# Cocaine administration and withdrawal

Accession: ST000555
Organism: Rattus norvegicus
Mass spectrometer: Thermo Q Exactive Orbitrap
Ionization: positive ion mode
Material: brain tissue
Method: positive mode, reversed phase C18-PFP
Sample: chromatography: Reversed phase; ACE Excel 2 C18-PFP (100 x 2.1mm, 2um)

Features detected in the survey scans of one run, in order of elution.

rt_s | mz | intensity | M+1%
65 | 932.6 | 3.6e4 | -
65 | 849.2 | 3.0e4 | -
66 | 981.1 | 4.7e4 | 64
66 | 916.7 | 4.5e4 | 70
66 | 756.4 | 2.9e4 | -
66 | 327.8 | 7.1e4 | 18
66 | 655.7 | 6.6e4 | -
66 | 136.2 | 6.0e4 | -
66 | 823.8 | 4.7e4 | -
66 | 908.2 | 3.8e4 | 78
66 | 320.5 | 3.6e4 | -
66 | 244.7 | 3.1e4 | -
67 | 107.2 | 8.7e4 | -
67 | 349.8 | 6.6e4 | -
67 | 212.9 | 5.7e4 | -
67 | 487.9 | 5.3e4 | -
67 | 984.0 | 5.0e4 | 83
67 | 922.0 | 4.3e4 | 79
67 | 701.6 | 9.5e4 | 23
67 | 656.2 | 9.3e4 | 44
67 | 533.5 | 7.9e4 | 28
67 | 301.7 | 5.8e4 | -
67 | 485.4 | 3.8e4 | -
67 | 838.2 | 3.8e4 | -
67 | 983.1 | 3.6e4 | -
67 | 327.2 | 3.1e4 | -
67 | 320.9 | 3.1e4 | -
67 | 815.3 | 3.0e4 | -
67 | 288.9 | 4.7e4 | 32
67 | 345.8 | 3.2e4 | -
68 | 261.1 | 5.8e4 | -
68 | 250.2 | 5.7e4 | 25
68 | 316.8 | 3.3e4 | 21
68 | 258.1 | 9.8e4 | 16
68 | 215.2 | 4.4e4 | -
68 | 972.8 | 4.2e4 | -
68 | 262.1 | 4.2e4 | -
68 | 415.7 | 3.8e4 | -
69 | 113.2 | 6.8e4 | -
69 | 189.1 | 3.9e4 | -
69 | 247.2 | 3.2e4 | -
69 | 216.1 | 3.0e4 | -
69 | 143.2 | 2.9e4 | -
69 | 227.8 | 3.0e4 | -
70 | 80.2 | 9.4e4 | -
70 | 182.0 | 4.1e4 | -
70 | 167.1 | 3.5e4 | -
71 | 164.1 | 4.0e4 | -
71 | 195.0 | 2.9e4 | -
71 | 224.1 | 5.6e4 | -
72 | 594.1 | 3.8e4 | 49
72 | 585.6 | 3.5e4 | 35
73 | 92.1 | 4.2e4 | -
73 | 286.3 | 4.1e4 | -
73 | 576.8 | 3.6e4 | 37
73 | 594.4 | 4.0e4 | -
73 | 238.1 | 3.2e4 | -
74 | 675.3 | 1.3e5 | 23
74 | 667.2 | 1.1e5 | 20
74 | 666.4 | 1.0e5 | -
74 | 684.5 | 4.7e4 | 66
74 | 258.1 | 8.8e4 | -
74 | 648.9 | 6.4e4 | -
74 | 324.0 | 4.0e4 | -
74 | 756.2 | 1.3e5 | 22
74 | 730.0 | 1.1e5 | -
74 | 738.3 | 5.3e4 | -
74 | 972.9 | 5.3e4 | -
74 | 657.2 | 4.4e4 | -
74 | 905.1 | 3.1e4 | -
74 | 406.1 | 3.0e4 | 29
75 | 837.1 | 9.4e4 | 77
75 | 811.0 | 8.7e4 | 46
75 | 846.6 | 4.1e4 | 34
75 | 255.9 | 3.0e4 | -
75 | 910.1 | 1.3e5 | -
75 | 909.4 | 1.2e5 | -
75 | 904.7 | 1.2e5 | 29
75 | 918.2 | 8.7e4 | 31
75 | 895.9 | 8.5e4 | -
75 | 824.3 | 4.8e4 | -
75 | 986.2 | 4.2e4 | -
75 | 983.6 | 3.9e4 | -
75 | 999.5 | 3.3e4 | -
75 | 831.1 | 3.0e4 | 25
75 | 815.0 | 3.0e4 | 69
75 | 338.4 | 2.9e4 | -
76 | 977.1 | 8.7e4 | 24
76 | 360.2 | 6.6e4 | -
76 | 891.9 | 3.9e4 | 82
76 | 984.9 | 3.2e4 | -
76 | 991.3 | 1.2e5 | 21
76 | 990.5 | 9.9e4 | -
76 | 985.6 | 9.5e4 | -
76 | 973.9 | 4.6e4 | 33
76 | 932.1 | 4.0e4 | -
76 | 965.8 | 3.5e4 | 24
77 | 391.1 | 1.2e5 | 19
77 | 330.7 | 1.1e5 | -
77 | 478.2 | 5.8e4 | 26
77 | 177.2 | 4.8e4 | -
77 | 932.7 | 3.7e4 | -
77 | 358.4 | 3.1e4 | -
77 | 376.1 | 4.9e4 | -
77 | 369.8 | 4.8e4 | -
77 | 442.2 | 3.2e4 | 30
77 | 368.9 | 3.1e4 | -
77 | 192.2 | 3.0e4 | -
78 | 387.2 | 1.1e5 | 26
78 | 148.1 | 5.5e4 | -
78 | 146.3 | 3.8e4 | -
78 | 193.2 | 4.9e4 | -
79 | 314.8 | 6.0e4 | -
79 | 157.2 | 4.3e4 | -
79 | 373.3 | 4.3e4 | -
79 | 82.9 | 3.1e4 | -
79 | 189.2 | 3.1e4 | -
79 | 385.2 | 2.9e4 | -
79 | 276.2 | 2.8e4 | -
79 | 917.3 | 9.2e4 | -
79 | 261.9 | 8.4e4 | -
79 | 428.8 | 8.1e4 | -
79 | 371.0 | 7.5e4 | -
79 | 674.7 | 5.9e4 | -
79 | 240.2 | 5.7e4 | -
79 | 749.5 | 4.5e4 | -
79 | 113.2 | 4.1e4 | -
79 | 370.3 | 3.6e4 | -
80 | 487.9 | 7.3e4 | -
80 | 330.1 | 5.1e4 | -
81 | 544.0 | 4.6e4 | -
81 | 402.1 | 3.1e4 | 38
81 | 278.1 | 7.2e4 | -
81 | 206.2 | 6.8e4 | -
81 | 400.0 | 4.8e4 | 36
81 | 268.1 | 4.4e4 | -
81 | 203.2 | 2.8e4 | -
81 | 361.2 | 9.2e4 | 27
81 | 220.9 | 6.7e4 | -
81 | 387.0 | 6.7e4 | -
81 | 425.1 | 3.1e4 | -
82 | 255.5 | 1.1e5 | -
82 | 440.0 | 7.6e4 | 19
82 | 510.1 | 7.2e4 | 38
82 | 314.2 | 4.1e4 | -
82 | 256.3 | 3.5e4 | 24
82 | 232.1 | 3.2e4 | -
82 | 530.2 | 3.0e4 | 36
82 | 383.1 | 7.2e4 | 26
82 | 180.2 | 6.7e4 | -
82 | 353.7 | 6.2e4 | -
82 | 293.7 | 4.5e4 | -
82 | 408.0 | 4.4e4 | 37
82 | 101.2 | 4.4e4 | -
82 | 150.2 | 3.9e4 | -
82 | 325.0 | 3.4e4 | -
82 | 141.1 | 3.0e4 | -
82 | 189.2 | 2.9e4 | -
82 | 322.0 | 2.8e4 | -
83 | 258.1 | 7.7e4 | -
83 | 198.1 | 5.4e4 | -
83 | 253.1 | 4.9e4 | 29
83 | 236.1 | 4.8e4 | -
83 | 226.2 | 4.3e4 | -
83 | 218.0 | 4.1e4 | -
83 | 311.1 | 3.9e4 | -
83 | 483.5 | 3.9e4 | -
83 | 322.8 | 3.7e4 | -
83 | 369.6 | 3.3e4 | -
83 | 365.2 | 3.7e4 | -
83 | 217.1 | 3.5e4 | -
84 | 357.2 | 9.4e4 | 30
84 | 287.1 | 3.1e4 | -
84 | 260.2 | 6.5e4 | -
84 | 335.0 | 3.5e4 | -
84 | 364.1 | 4.9e4 | -
84 | 208.1 | 4.0e4 | -
85 | 175.2 | 1.3e5 | -
85 | 259.1 | 4.9e4 | -
85 | 339.3 | 3.5e4 | 35
85 | 211.0 | 4.8e4 | -
85 | 210.0 | 3.7e4 | -
85 | 219.2 | 3.6e4 | -
85 | 346.1 | 3.6e4 | -
86 | 95.5 | 4.4e4 | -
86 | 247.2 | 3.1e4 | -
86 | 423.8 | 9.7e4 | 21
86 | 406.2 | 3.1e4 | -
86 | 406.8 | 8.4e4 | 31
86 | 446.2 | 5.4e4 | 47
86 | 501.1 | 4.4e4 | -
86 | 341.9 | 4.4e4 | -
86 | 671.3 | 3.8e4 | -
86 | 294.0 | 3.1e4 | -
87 | 189.3 | 7.4e4 | -
87 | 700.0 | 6.5e4 | 19
87 | 944.1 | 3.7e4 | -
87 | 300.0 | 3.1e4 | -
87 | 261.4 | 3.1e4 | -
87 | 82.7 | 3.0e4 | -
87 | 276.2 | 1.3e5 | 13
87 | 192.0 | 1.0e5 | -
87 | 205.1 | 4.3e4 | -
87 | 333.9 | 4.0e4 | -
87 | 288.2 | 3.6e4 | 33
87 | 237.1 | 3.2e4 | -
88 | 486.8 | 4.1e4 | -
88 | 191.1 | 3.1e4 | -
88 | 203.1 | 3.1e4 | -
89 | 819.7 | 7.4e4 | -
89 | 550.9 | 7.2e4 | -
89 | 152.2 | 3.2e4 | -
89 | 593.1 | 2.9e4 | 24
89 | 176.2 | 9.6e4 | -
89 | 431.2 | 4.8e4 | -
89 | 329.1 | 3.9e4 | 26
89 | 215.3 | 3.7e4 | -
89 | 83.0 | 3.0e4 | -
89 | 698.8 | 1.1e5 | 39
89 | 138.2 | 7.4e4 | -
90 | 89.3 | 1.2e5 | -
90 | 430.9 | 6.7e4 | 38
90 | 564.7 | 6.3e4 | 39
90 | 192.9 | 6.2e4 | -
90 | 175.4 | 4.2e4 | -
90 | 670.2 | 4.1e4 | 61
90 | 668.1 | 2.8e4 | 36
90 | 194.9 | 8.7e4 | -
90 | 192.0 | 1.3e5 | -
90 | 296.8 | 4.4e4 | -
90 | 562.0 | 2.9e4 | 56
91 | 86.3 | 1.0e5 | -
91 | 375.1 | 9.6e4 | -
91 | 189.4 | 6.2e4 | -
91 | 438.2 | 2.8e4 | -
91 | 255.5 | 1.2e5 | 25
91 | 379.9 | 9.0e4 | 24
91 | 257.2 | 5.1e4 | -
91 | 397.2 | 4.2e4 | -
92 | 510.1 | 7.5e4 | 22
92 | 248.9 | 4.6e4 | -
92 | 268.0 | 4.0e4 | -
92 | 541.4 | 3.8e4 | -
92 | 146.2 | 3.8e4 | -
92 | 379.2 | 3.5e4 | -
92 | 276.0 | 3.5e4 | -
93 | 140.2 | 5.7e4 | -
93 | 253.0 | 7.3e4 | 24
93 | 467.7 | 6.7e4 | 24
93 | 252.3 | 3.2e4 | -
93 | 284.1 | 5.2e4 | -
93 | 468.0 | 4.7e4 | 35
93 | 124.3 | 4.2e4 | -
93 | 318.1 | 3.8e4 | -
94 | 271.2 | 5.8e4 | -
94 | 237.2 | 4.0e4 | -
94 | 456.0 | 9.3e4 | -
94 | 239.1 | 6.3e4 | 21
95 | 212.1 | 1.3e5 | -
95 | 243.3 | 1.1e5 | -
95 | 194.1 | 6.2e4 | -
95 | 189.2 | 5.0e4 | -
95 | 157.2 | 3.1e4 | -
95 | 417.2 | 2.8e4 | -
95 | 485.3 | 6.4e4 | 31
95 | 226.1 | 4.6e4 | -
95 | 488.9 | 4.2e4 | 36
95 | 190.2 | 3.9e4 | -
95 | 162.1 | 3.5e4 | -
95 | 472.5 | 2.9e4 | 37
96 | 221.1 | 3.4e4 | -
97 | 393.1 | 5.0e4 | 30
97 | 455.3 | 4.8e4 | -
97 | 182.1 | 3.1e4 | -
97 | 389.0 | 3.1e4 | -
97 | 259.2 | 3.0e4 | -
97 | 227.9 | 7.5e4 | -
97 | 339.2 | 5.7e4 | 23
97 | 253.2 | 4.4e4 | -
97 | 227.0 | 2.8e4 | -
98 | 427.3 | 3.4e4 | -
98 | 264.1 | 3.1e4 | -
98 | 168.1 | 9.0e4 | -
98 | 214.9 | 4.6e4 | -
98 | 213.0 | 3.4e4 | -
98 | 257.1 | 3.0e4 | -
99 | 302.2 | 4.1e4 | -
99 | 298.2 | 3.3e4 | -
99 | 95.2 | 3.2e4 | -
100 | 224.1 | 3.3e4 | -
100 | 179.2 | 9.7e4 | -
100 | 412.0 | 3.3e4 | -
100 | 481.8 | 4.0e4 | -
100 | 293.1 | 3.6e4 | -
100 | 226.1 | 3.2e4 | -
101 | 348.1 | 1.0e5 | 28
101 | 563.8 | 3.1e4 | 20
101 | 423.2 | 8.7e4 | -
101 | 339.2 | 3.6e4 | -
102 | 217.1 | 7.2e4 | -
102 | 100.2 | 6.6e4 | -
102 | 133.1 | 8.5e4 | -
102 | 150.1 | 6.8e4 | -
102 | 366.2 | 6.5e4 | 28
102 | 413.2 | 6.2e4 | 41
103 | 82.9 | 4.0e4 | -
103 | 298.0 | 1.2e5 | 19
103 | 416.8 | 9.6e4 | -
103 | 485.4 | 6.3e4 | 28
104 | 269.1 | 5.7e4 | -
104 | 411.2 | 2.8e4 | -
104 | 283.0 | 6.2e4 | -
104 | 223.1 | 6.0e4 | -
104 | 265.9 | 3.5e4 | -
105 | 301.1 | 5.4e4 | -
105 | 216.1 | 5.3e4 | -
105 | 305.9 | 3.1e4 | -
106 | 186.1 | 8.4e4 | -
106 | 346.1 | 7.2e4 | -
106 | 201.0 | 6.4e4 | -
106 | 220.1 | 5.5e4 | -
106 | 250.1 | 5.1e4 | -
106 | 204.1 | 3.9e4 | -
106 | 228.1 | 3.7e4 | -
106 | 184.1 | 3.6e4 | -
107 | 80.3 | 3.9e4 | -
107 | 290.1 | 8.9e4 | 19
107 | 145.2 | 8.6e4 | -
107 | 458.1 | 4.5e4 | -
107 | 222.1 | 3.7e4 | -
108 | 333.2 | 4.2e4 | -
108 | 251.2 | 9.9e4 | 25
108 | 185.2 | 5.3e4 | -
109 | 257.1 | 9.7e4 | -
109 | 384.9 | 7.0e4 | -
109 | 385.4 | 3.6e4 | 26
109 | 161.1 | 3.3e4 | -
109 | 239.1 | 8.6e4 | 19
110 | 318.0 | 2.8e4 | -
110 | 234.0 | 8.9e4 | -
110 | 532.6 | 7.7e4 | 24
110 | 586.7 | 6.8e4 | 18
110 | 128.2 | 6.3e4 | -
110 | 218.1 | 3.9e4 | -
110 | 531.8 | 3.2e4 | -
110 | 346.1 | 1.2e5 | -
110 | 144.2 | 5.4e4 | -
110 | 231.2 | 4.9e4 | -
110 | 345.3 | 4.0e4 | -
110 | 287.0 | 3.1e4 | -
110 | 341.8 | 2.8e4 | -
111 | 151.2 | 7.1e4 | -
111 | 338.3 | 6.5e4 | -
111 | 452.2 | 3.4e4 | -
111 | 264.1 | 4.9e4 | -
111 | 259.1 | 3.7e4 | -
111 | 302.4 | 2.8e4 | -
112 | 243.4 | 1.2e5 | 9
112 | 225.1 | 9.3e4 | -
112 | 330.2 | 8.3e4 | -
112 | 120.2 | 7.5e4 | -
112 | 226.0 | 6.8e4 | -
112 | 265.0 | 3.1e4 | -
112 | 246.2 | 7.7e4 | -
112 | 363.7 | 4.7e4 | -
112 | 311.1 | 4.4e4 | -
112 | 441.0 | 2.9e4 | -
113 | 682.0 | 5.8e4 | 35
113 | 250.3 | 2.9e4 | -
113 | 203.1 | 6.4e4 | -
113 | 221.1 | 4.6e4 | -
113 | 262.0 | 2.8e4 | -
114 | 628.6 | 4.3e4 | -
114 | 404.1 | 4.4e4 | 33
115 | 418.1 | 7.4e4 | 26
115 | 455.3 | 4.9e4 | -
115 | 436.1 | 4.0e4 | -
115 | 629.5 | 3.6e4 | 21
115 | 209.1 | 3.0e4 | -
115 | 428.6 | 1.1e5 | -
115 | 186.1 | 7.3e4 | -
115 | 429.4 | 5.8e4 | 29
115 | 478.8 | 5.2e4 | 13
116 | 384.9 | 1.0e5 | -
116 | 551.0 | 6.2e4 | 31
116 | 347.8 | 2.9e4 | -
116 | 389.1 | 8.7e4 | 26
116 | 210.1 | 8.0e4 | -
116 | 536.0 | 5.0e4 | -
116 | 503.9 | 4.8e4 | 26
116 | 209.2 | 4.3e4 | -
116 | 353.0 | 1.2e5 | -
116 | 95.4 | 6.2e4 | -
116 | 528.5 | 5.0e4 | 27
116 | 548.9 | 3.0e4 | 35
117 | 352.2 | 1.1e5 | -
117 | 189.2 | 8.2e4 | -
117 | 536.8 | 7.5e4 | 20
117 | 382.2 | 6.6e4 | 23
117 | 787.7 | 5.9e4 | 31
